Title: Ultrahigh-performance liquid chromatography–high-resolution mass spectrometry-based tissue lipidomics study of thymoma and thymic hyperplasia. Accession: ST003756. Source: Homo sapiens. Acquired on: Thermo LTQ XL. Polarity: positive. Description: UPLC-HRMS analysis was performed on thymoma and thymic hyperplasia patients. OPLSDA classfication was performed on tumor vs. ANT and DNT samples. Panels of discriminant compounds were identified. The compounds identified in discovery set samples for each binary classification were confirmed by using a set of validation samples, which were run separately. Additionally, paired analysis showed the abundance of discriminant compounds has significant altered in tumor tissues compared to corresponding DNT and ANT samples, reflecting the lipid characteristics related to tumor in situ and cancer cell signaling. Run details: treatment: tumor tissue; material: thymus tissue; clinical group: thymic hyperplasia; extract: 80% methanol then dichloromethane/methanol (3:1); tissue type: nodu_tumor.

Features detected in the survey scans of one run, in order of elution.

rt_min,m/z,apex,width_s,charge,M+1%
15.74,921.818,5.9e3,12,-,-
15.74,760.860,5.5e3,10,1,57
15.74,904.793,3.3e3,53,-,-
15.74,105.094,3.1e3,7,-,-
15.74,128.070,3.1e3,10,-,-
15.76,101.868,1.7e4,10,3,20
15.76,101.979,6.7e3,6,-,-
15.76,182.164,3.8e3,123,-,-
15.78,750.657,1.6e4,13,1,41
15.78,893.717,6.8e3,6,1,47
15.78,994.840,6.4e3,17,-,-
15.78,104.758,4.7e3,12,-,-
15.78,877.766,3.6e3,33,-,-
15.80,970.840,1.0e4,19,1,61
15.80,652.657,5.0e3,13,1,60
15.80,878.784,3.4e3,8,-,-
15.83,868.736,8.1e3,13,1,56
15.83,136.061,7.9e3,35,-,-
15.83,840.704,6.5e3,14,1,68
15.83,198.685,4.9e3,19,-,-
15.83,856.720,4.4e3,37,1,70
15.83,664.657,3.8e3,15,-,-
15.83,828.689,3.5e3,34,-,-
15.85,920.767,2.5e4,7,1,47
15.85,102.369,1.0e4,4,-,-
15.85,802.688,9.1e3,16,1,49
15.85,866.719,7.7e3,13,1,67
15.85,114.065,7.4e3,51,-,-
15.87,103.130,3.2e4,94,-,-
15.87,948.339,2.8e4,7,1,65
15.87,892.736,2.6e4,7,1,48
15.87,102.258,1.5e4,6,-,-
15.87,102.480,6.5e3,5,-,-
15.87,228.195,3.9e3,31,-,-
15.88,937.822,4.5e3,26,-,-
15.88,429.260,3.3e3,19,-,-
15.88,338.340,3.2e3,71,-,-
15.90,117.257,5.7e4,5,-,-
15.90,117.146,5.7e4,5,-,-
15.90,117.368,5.6e4,5,-,-
15.90,117.479,3.1e4,5,-,-
15.90,894.809,6.6e3,16,-,-
15.90,265.195,6.4e3,126,-,-
15.90,1105.303,4.4e3,6,1,108
15.90,1096.318,4.2e3,4,1,62
15.90,897.747,4.1e3,13,1,57
15.90,1110.354,3.6e3,6,-,-
15.90,810.715,3.1e3,42,-,-
15.92,712.642,4.7e4,8,1,36
15.92,920.824,3.3e4,16,1,53
15.92,776.673,8.6e3,16,1,51
15.92,1179.824,5.5e3,13,1,66
15.92,757.630,4.4e3,28,-,-
15.92,743.614,4.2e3,34,1,61
15.92,158.081,3.8e3,84,-,-
15.94,738.658,6.8e4,9,1,35
15.94,871.735,4.7e3,17,-,-
15.94,794.737,4.0e3,24,-,-
15.94,139.049,3.7e3,15,-,-
15.95,325.219,9.6e3,48,-,-
15.95,273.493,5.7e3,13,-,-
15.95,842.704,4.3e3,13,-,-
15.95,124.038,3.6e3,104,-,-
15.95,696.647,3.3e3,30,-,-
15.97,769.628,4.3e3,9,1,67
15.97,897.752,3.8e3,9,-,-
15.97,795.644,3.3e3,10,1,78
15.99,116.070,2.7e4,143,-,-
16.00,144.101,1.2e4,39,-,-
16.00,821.659,9.9e3,7,1,69
16.00,837.633,4.4e3,6,-,-
16.00,878.776,4.1e3,39,-,-
16.00,973.857,4.1e3,33,-,-
16.02,272.937,5.2e3,75,-,-
16.02,948.784,4.8e3,11,-,-
16.02,923.763,3.3e3,14,-,-
16.04,171.149,4.3e4,402,-,-
16.04,946.840,3.9e4,17,1,54
16.04,892.793,2.8e4,30,1,51
16.04,918.751,1.3e4,14,1,48
16.04,895.811,5.4e3,20,-,-
16.04,873.770,3.3e3,9,1,48
16.06,143.154,9.7e3,8,-,-
16.07,116.143,5.9e4,136,-,-
16.07,726.657,1.3e4,18,1,40
16.07,866.778,6.3e3,31,1,52
16.07,678.672,4.8e3,9,1,60
16.07,847.676,4.1e3,7,1,46
16.09,753.676,1.9e4,15,-,-
16.09,972.855,5.3e3,23,-,-
16.11,103.122,1.2e4,71,-,-
16.11,187.126,5.4e3,65,-,-
16.11,894.794,4.9e3,12,-,-
16.11,352.247,4.1e3,16,-,-
16.13,899.706,1.4e4,9,1,59
16.13,908.747,9.5e3,7,1,75
16.13,782.710,5.2e3,14,-,-
16.13,873.690,4.2e3,10,1,78
16.13,710.663,3.5e3,16,-,-
16.15,752.674,4.0e4,16,-,-
16.15,102.533,3.9e4,7,-,-
16.15,102.645,2.2e4,7,-,-
16.15,880.714,9.9e3,7,1,65
16.15,915.679,8.6e3,8,1,65
16.15,110.483,5.9e3,5,-,-
16.15,951.818,4.1e3,6,-,-
16.16,944.767,2.9e4,6,1,56
16.16,972.798,2.2e4,6,1,57
16.16,1023.358,1.9e4,9,1,71
16.16,1022.357,1.8e4,10,-,-
16.16,100.075,4.6e3,16,-,-
16.16,110.594,4.3e3,6,-,-
16.18,125.592,3.5e4,4,-,-
16.18,125.481,3.5e4,4,-,-
16.18,125.370,3.2e4,5,-,-
16.18,196.794,8.5e3,33,-,-
16.18,829.704,6.2e3,5,-,-
16.18,884.750,5.8e3,20,1,76
16.18,1179.320,4.3e3,6,1,105
16.18,429.255,3.7e3,9,-,-
16.18,879.781,3.5e3,44,-,-
16.20,859.754,6.9e3,9,1,41
16.20,1185.376,3.3e3,5,1,78
16.21,910.767,3.8e3,7,-,-
16.21,224.956,3.2e3,56,-,-
16.23,830.720,1.1e4,17,1,49
16.23,802.760,8.5e3,7,1,45
16.23,948.855,7.4e3,11,-,-
16.23,949.857,7.2e3,6,-,-
16.23,847.818,5.9e3,7,1,66
16.23,680.688,4.2e3,8,-,-
16.23,118.122,4.2e3,30,-,-
16.23,431.382,3.8e3,10,-,-
16.23,250.971,3.6e3,44,-,-
16.25,832.736,3.8e4,10,1,50
16.25,221.060,3.1e4,76,-,-
16.25,130.158,2.0e4,74,-,-
16.25,158.964,4.7e3,10,-,-
16.27,804.705,3.9e4,12,1,45
16.27,856.735,9.6e3,9,1,78
16.27,378.999,7.8e3,77,-,-
16.27,910.782,7.4e3,5,1,67
16.27,464.371,5.2e3,90,-,-
16.27,899.770,4.6e3,16,-,-
16.27,871.736,4.1e3,6,-,-
16.28,974.812,1.9e4,6,1,66
16.28,884.768,9.3e3,6,1,48
16.28,882.752,7.0e3,8,1,76
16.28,771.645,4.5e3,11,1,48
16.28,925.721,4.1e3,6,-,-
16.30,740.675,6.4e4,8,1,36
16.30,823.757,3.8e3,9,-,-
16.30,102.309,3.1e3,4,-,-
16.32,839.649,6.1e3,5,1,54
16.32,813.636,3.5e3,5,-,-
16.34,823.676,1.5e4,6,1,60
16.34,797.660,7.9e3,9,1,58
16.34,876.800,4.3e3,9,-,-
16.35,865.666,6.2e3,8,1,78
16.35,162.148,3.6e3,32,-,-
16.37,849.691,1.9e4,8,1,47
16.37,123.091,3.6e3,20,-,-
16.40,273.493,9.6e3,12,-,-
16.40,896.647,5.6e3,7,-,-
16.40,940.792,4.9e3,10,-,-
16.40,870.666,3.6e3,8,-,-
16.42,1068.345,4.6e4,8,1,96
16.42,794.705,1.3e4,8,-,-
16.42,1096.375,1.1e4,7,1,84
16.42,224.195,8.1e3,8,2,38
16.42,871.808,7.5e3,10,1,78
16.42,980.861,5.8e3,8,1,73
16.42,965.770,4.6e3,12,-,-
16.42,724.715,4.3e3,19,-,-
16.42,128.070,4.2e3,10,-,-
16.44,901.721,5.7e4,7,1,59
16.44,875.706,2.6e4,11,1,53
16.44,917.695,2.2e4,9,1,54
16.44,102.980,2.2e4,6,-,-
16.44,897.741,1.5e4,9,1,65
16.44,198.685,6.7e3,12,-,-
16.44,429.233,5.3e3,11,-,-
16.44,217.691,4.6e3,9,-,-
16.44,224.446,4.5e3,6,-,-
16.44,954.849,4.4e3,8,1,85
16.44,939.819,4.0e3,7,-,-
16.44,852.763,3.5e3,12,-,-
16.44,186.148,3.5e3,59,-,-
16.44,724.679,3.5e3,26,-,-
16.44,231.203,3.3e3,7,-,-
16.44,241.445,3.2e3,11,-,-
16.45,974.813,2.5e4,7,1,64
16.45,952.827,1.9e4,11,-,-
16.45,196.792,1.3e4,7,-,-
16.45,820.718,9.3e3,10,-,-
16.45,897.696,9.1e3,5,-,-
16.45,871.727,8.5e3,8,1,58
16.45,198.683,7.2e3,7,-,-
16.45,925.833,6.0e3,6,-,-
16.45,388.340,5.2e3,36,-,-
